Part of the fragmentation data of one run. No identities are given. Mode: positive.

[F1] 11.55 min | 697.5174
strong (>30%): 87.048 117.095 157.125 175.137 186.127 233.178 331.210 351.228 371.240 380.247 389.252 409.269 409.768 438.288 438.791 447.293 467.307 467.812 496.331 496.831 505.336 525.349 554.372 563.379 621.417 679.461 695.231
medium (5-30%): 99.085 115.079 157.108 313.200 380.748 525.851 554.875 678.451 695.734

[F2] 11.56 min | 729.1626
strong (>30%): 706.152 706.486 706.819 707.154 725.496 725.832 726.168
medium (5-30%): 707.488 726.500 726.837
weak (<5%): 707.825 725.733 727.165 727.471

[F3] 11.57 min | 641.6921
strong (>30%): 117.094 157.125 380.244 389.240 402.262 409.278 418.252 418.759 431.276 438.295 447.283 447.779 467.309 476.304 496.331 496.832 505.327 525.353 525.852 547.372 554.367 554.874 562.369 563.358 621.409 639.411

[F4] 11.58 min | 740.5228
strong (>30%): 117.094 157.125 175.136 186.126 380.247 389.252 402.258 409.266 431.279 433.277 438.289 438.791 447.294 460.307 460.802 467.308 489.320 491.319 496.331 505.332 518.344 547.366 563.378 576.382 607.404 621.415 665.441 679.462 720.828 721.161 721.490 723.483 737.498
medium (5-30%): 233.176 375.233 554.371

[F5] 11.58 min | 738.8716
strong (>30%): 99.084 117.095 157.125 175.136 186.127 233.177 380.248 389.251 402.260 409.272 431.279 433.280 438.289 447.292 460.304 467.311 489.322 491.318 496.330 505.332 525.346 547.363 549.354 563.377 607.400 621.413 665.443 679.461 720.823 721.167 723.485 735.496 735.838 736.167 736.498 736.743

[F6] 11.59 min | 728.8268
strong (>30%): 706.149 706.483 706.818 725.496 725.831 726.164 726.498
medium (5-30%): 707.152 707.485 725.150 726.833
weak (<5%): 707.822 725.730 727.170

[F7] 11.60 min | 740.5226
strong (>30%): 117.094 157.123 175.135 186.126 373.239 375.233 380.246 389.250 402.258 409.265 409.770 431.278 431.781 433.276 438.287 447.288 460.300 467.307 467.809 489.320 491.319 496.328 505.331 518.341 525.350 547.360 549.360 554.372 563.373 607.399 621.410 665.442 679.458 720.818 723.484 737.497

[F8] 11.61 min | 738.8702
strong (>30%): 87.048 117.094 175.135 186.125 233.176 373.239 375.234 380.247 389.251 402.259 409.266 431.278 433.279 438.287 438.791 447.290 460.300 467.308 489.320 489.819 491.315 496.329 505.333 518.344 525.348 547.363 549.358 563.375 607.401 621.416 665.442 679.455 723.482 736.490 736.736 736.984

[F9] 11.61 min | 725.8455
strong (>30%): 706.148 706.484 706.817
medium (5-30%): 87.048 99.084 117.095 157.107 175.135 186.125 233.175 313.197 351.226 371.237 380.246 389.253 409.267 409.768 438.287 438.789 447.291 467.307 467.812 496.327 496.828 505.330 525.348 525.855 554.373 563.373 583.389 621.414 679.456 707.151 707.481 722.730

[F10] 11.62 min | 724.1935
strong (>30%): 706.149 706.482 720.821 721.156 721.491 721.824
medium (5-30%): 117.094 157.125 175.135 186.127 313.201 371.241 380.244 389.249 409.264 409.766 438.286 438.789 447.290 467.307 467.809 496.326 496.830 505.332 525.351 554.373 563.373 583.389 621.416 679.455 706.816 707.152 721.969 722.161 722.226 722.488

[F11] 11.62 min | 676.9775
strong (>30%): 115.079 117.094 133.088 175.135 177.115 380.242 381.237 389.249 409.266 410.261 424.272 432.269 438.290 467.309 489.319 496.325 497.322 525.344 525.844 526.337 547.357 563.375 570.373 584.383 591.387 606.402 613.399 641.434 642.424 674.947

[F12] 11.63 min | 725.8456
strong (>30%): 409.267 438.287 447.291 467.311 496.329 679.458 706.150 706.483 706.820
medium (5-30%): 87.049 99.084 117.095 157.124 175.135 186.127 233.175 313.198 351.225 380.247 389.250 409.770 429.278 438.791 448.298 467.813 496.833 505.334 525.350 525.851 554.371 554.874 563.376 583.395 621.416 680.461 707.152

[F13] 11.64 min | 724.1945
strong (>30%): 438.287 447.291 706.149 706.485 720.824 721.158 721.492 721.828
medium (5-30%): 117.095 157.106 157.123 175.136 186.126 233.177 351.225 380.246 389.250 409.265 409.769 438.788 467.307 467.809 496.329 496.831 505.333 525.350 525.850 554.370 563.373 583.390 621.415 679.459 706.817 722.158 722.226 722.480

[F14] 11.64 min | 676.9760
strong (>30%): 99.085 115.078 117.094 133.089 175.136 177.115 388.244 389.248 410.262 438.290 446.284 447.291 453.296 467.311 468.304 475.305 482.308 496.327 497.323 504.326 511.336 525.340 526.341 533.348 554.376 555.362 562.370 563.361 576.386 583.400 584.380 584.885 591.389 623.397 628.409 676.967

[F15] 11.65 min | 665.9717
strong (>30%): 133.091 226.954 410.258 417.267 438.291 446.284 453.793 467.308 468.295 475.303 496.330 497.324 504.329 525.352 555.357 562.869 577.370 663.436 663.685 663.945
medium (5-30%): 117.095 157.108 388.238 405.243 424.277 439.279 454.288 461.294 569.878 591.388

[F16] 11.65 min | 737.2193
strong (>30%): 115.078 117.095 157.124 175.135 186.128 233.177 373.239 375.234 380.247 389.251 402.259 409.269 409.770 431.279 433.277 438.289 447.292 460.303 460.801 467.310 489.321 491.320 496.328 505.332 518.343 518.845 525.350 547.362 549.359 563.376 576.391 607.398 621.413 665.442 679.457 723.484

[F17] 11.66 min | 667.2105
strong (>30%): 117.096 133.089 226.954 347.208 388.245 417.264 424.274 425.265 438.289 446.289 453.292 467.303 468.305 482.318 483.317 490.312 504.327 511.341 519.338 526.345 533.351 540.353 541.350 554.371 555.363 584.388 591.387 599.887 621.419

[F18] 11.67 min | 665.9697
strong (>30%): 87.049 115.079 117.095 133.088 158.965 175.135 177.117 226.955 389.254 409.267 410.266 424.278 446.289 453.293 467.312 482.317 496.329 504.331 505.333 525.349 526.339 554.361 562.371 570.372 583.397 584.388 637.404 663.440 663.690 663.944

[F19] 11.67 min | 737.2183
strong (>30%): 117.094 157.125 175.136 373.240 375.234 380.249 389.253 402.261 409.270 431.281 431.785 433.278 438.287 447.294 460.303 467.310 467.813 489.321 489.824 491.319 496.331 496.834 505.334 518.343 518.846 525.352 547.366 549.362 554.372 563.377 576.384 607.403 621.420 665.443 679.460 723.490

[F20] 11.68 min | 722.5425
strong (>30%): 117.095 157.124 175.136 186.127 233.176 313.202 331.210 351.227 380.246 389.252 409.270 409.770 438.288 438.790 447.294 467.309 467.812 496.329 496.833 505.335 525.349 525.857 554.372 554.873 563.377 583.392 621.420 679.459 720.826
medium (5-30%): 371.241 380.748 448.298 583.898 612.416 680.462

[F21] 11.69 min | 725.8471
strong (>30%): 99.085 117.095 175.136 186.128 313.202 351.229 380.248 389.253 409.269 409.772 438.291 438.790 447.294 467.312 467.814 496.330 496.835 505.336 525.352 525.855 554.375 554.879 563.378 583.398 621.419 679.461 706.152 706.489
medium (5-30%): 157.108 233.178 371.243 380.748 506.340 622.421 680.464 706.823

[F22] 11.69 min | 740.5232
strong (>30%): 99.085 117.095 175.136 373.241 375.238 380.247 389.253 402.261 409.271 431.281 433.279 438.290 438.793 447.294 460.303 460.804 467.313 489.325 489.825 491.320 496.333 496.833 505.338 518.346 525.354 547.365 549.361 554.373 563.377 576.389 607.404 621.419 665.447 679.461 723.491 737.504

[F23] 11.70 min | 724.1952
strong (>30%): 117.095 175.136 186.128 233.177 313.201 380.249 389.252 409.270 409.771 438.290 438.792 447.295 467.312 467.812 496.331 496.834 505.335 525.350 525.855 554.375 563.379 583.394 621.420 679.463 721.162
medium (5-30%): 157.108 157.126 331.210 351.227 380.750 554.877 622.422 680.462 706.157 706.487 721.497

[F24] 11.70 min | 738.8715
strong (>30%): 99.085 117.095 157.126 175.136 186.128 233.178 375.237 380.249 389.254 402.263 409.269 431.280 433.279 438.291 447.294 460.302 467.310 467.814 489.324 489.828 491.320 496.332 505.338 518.344 525.353 547.366 549.363 554.373 563.380 607.403 621.422 665.442 679.459 723.490 736.741 736.994

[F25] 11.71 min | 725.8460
strong (>30%): 725.836
medium (5-30%): 380.249 389.253 409.270 438.291 447.295 467.312 496.334 505.337 525.353 621.420 679.462
weak (<5%): 99.085 117.095 157.108 157.125 175.137 186.128 233.178 313.201 331.211 351.228 371.242 380.752 409.770 438.793 467.814 496.835 525.855 554.375 554.876 563.377 583.396 583.895 622.425 680.467

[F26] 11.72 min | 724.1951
strong (>30%): 117.095 157.126 175.137 186.127 233.178 313.202 351.229 380.250 389.253 409.271 409.773 438.292 438.791 447.296 467.312 467.812 496.332 496.836 505.335 525.353 525.855 554.374 563.378 583.393 621.420 622.421 679.461 680.465
medium (5-30%): 157.108 371.242 380.750 554.880 564.385 583.897 612.416 721.162

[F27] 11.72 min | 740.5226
strong (>30%): 740.512
weak (<5%): 117.095 175.136 186.128 233.177 373.241 375.237 380.250 389.252 402.263 409.271 431.282 431.785 433.279 438.293 447.294 460.304 460.806 467.310 489.324 489.828 491.321 496.332 496.834 505.337 518.347 525.354 547.367 554.375 563.378 607.402 621.420 665.446 679.460 723.490 737.503

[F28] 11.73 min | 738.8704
strong (>30%): 99.086 117.095 157.125 175.136 375.236 380.248 389.253 402.262 409.270 431.283 433.279 438.291 447.296 460.303 460.803 467.310 489.324 489.824 491.320 496.332 505.337 518.347 518.848 525.355 547.366 547.868 549.362 563.377 576.387 607.402 621.420 665.446 679.460 723.488 736.741 736.993

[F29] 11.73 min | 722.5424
strong (>30%): 117.095 175.137 186.128 380.249 389.253 409.269 409.771 438.291 438.793 447.296 467.311 467.815 496.333 496.835 505.337 525.354 525.857 554.376 563.378 583.395 621.420 679.463
medium (5-30%): 99.085 157.107 157.126 233.178 313.202 331.210 351.228 371.242 380.750 448.299 554.875 583.897 612.415 680.465

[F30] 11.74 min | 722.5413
strong (>30%): 117.095 175.137 186.127 351.227 380.248 389.252 409.270 409.771 438.290 438.792 447.295 467.311 467.813 496.331 496.834 505.335 525.352 525.853 554.374 563.378 583.394 621.418 679.461 680.465
medium (5-30%): 99.085 157.108 157.125 233.177 313.201 331.211 371.242 380.750 448.298 554.875 583.897 622.423

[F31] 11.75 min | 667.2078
strong (>30%): 89.064 117.095 157.125 226.954 373.233 388.242 389.253 403.249 409.268 417.257 424.273 431.280 433.280 438.288 447.294 453.294 460.304 467.312 475.306 489.319 496.329 504.325 505.333 525.350 547.366 547.871 554.379 563.373 614.395

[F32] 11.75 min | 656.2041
strong (>30%): 99.085 117.096 133.090 197.118 366.234 381.236 395.253 402.263 410.258 417.262 424.776 446.287 447.286 453.291 467.310 468.304 475.307 482.314 482.813 489.326 490.315 496.326 497.323 505.336 511.335 519.335 525.351 533.347 533.846 540.362 547.366 555.370 562.365 569.377 651.427

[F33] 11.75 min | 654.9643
strong (>30%): 87.048 99.084 117.096 157.127 175.135 371.238 374.234 377.211 395.256 402.258 409.271 417.267 433.278 438.297 447.298 453.291 460.299 467.810 496.330 504.333 505.331 511.336 526.346 540.357 547.367 554.366 563.374 621.405 651.429 652.683

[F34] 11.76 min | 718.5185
strong (>30%): 117.094 157.125 175.136 186.127 233.176 351.228 380.249 389.252 409.271 438.291 447.294 467.311 467.813 496.330 505.336 525.352 554.371 563.376 621.420 679.463 714.978
medium (5-30%): 87.049 99.085 108.090 157.107 313.199 331.209 342.224 371.243 409.770 438.792 496.833 525.854 583.393 680.461 715.231

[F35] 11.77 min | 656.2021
strong (>30%): 89.066 117.095 133.089 157.129 175.135 389.255 395.253 402.256 409.268 410.260 417.267 419.263 424.275 431.281 445.286 446.283 447.288 467.313 482.312 496.332 505.331 511.331 511.841 518.845 525.351 548.850 554.368 555.365 576.389 584.392 621.412 651.437

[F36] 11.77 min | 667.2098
strong (>30%): 87.047 99.084 117.095 186.127 226.955 380.248 389.247 409.273 431.281 438.287 446.290 447.291 467.312 467.812 468.301 475.305 489.324 496.330 496.833 504.327 505.326 518.342 525.357 525.861 554.377 563.364 583.395 612.417 621.411

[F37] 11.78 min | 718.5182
strong (>30%): 117.095 157.125 175.136 186.127 233.177 331.211 380.248 389.252 409.268 438.290 438.794 447.294 467.310 496.331 505.335 525.353 554.372 563.376 621.418 679.460 714.981
medium (5-30%): 99.085 108.090 157.108 313.201 351.227 371.240 409.769 467.814 496.831 506.338 525.857 583.394 622.424 680.464 715.482

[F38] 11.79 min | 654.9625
strong (>30%): 115.080 117.095 226.954 395.250 402.264 409.264 410.264 424.269 424.777 431.278 446.292 447.291 453.298 461.296 467.311 475.304 482.317 489.828 496.830 497.327 505.335 518.338 519.335 525.350 540.359 548.363 554.372 562.371 569.379 577.388 621.409 651.437 652.439

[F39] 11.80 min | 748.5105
strong (>30%): 725.499 725.834 726.168 726.501
medium (5-30%): 726.840 727.170 744.844 745.177 745.514 745.846
weak (<5%): 746.169

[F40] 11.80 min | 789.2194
strong (>30%): 99.085 117.095 157.125 175.137 233.177 380.249 388.244 389.251 409.266 417.263 438.290 446.289 447.289 467.311 475.309 475.812 496.329 504.329 504.829 505.335 525.356 533.348 562.369 562.871 563.377 591.894 621.417 637.417 679.460 695.456 725.496 725.837 726.166 737.500 740.180 740.508

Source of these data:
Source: Mus musculus
Instrument: impact
Material: feces
Infection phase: post
Treatment: uninfected control
Health: healthy
Latitude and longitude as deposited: 32.84 N, 117.26 W
Method: LC-MS C18 positive ESI, maXis Impact
Extract: 50% methanol
Time: day 35 post-infection
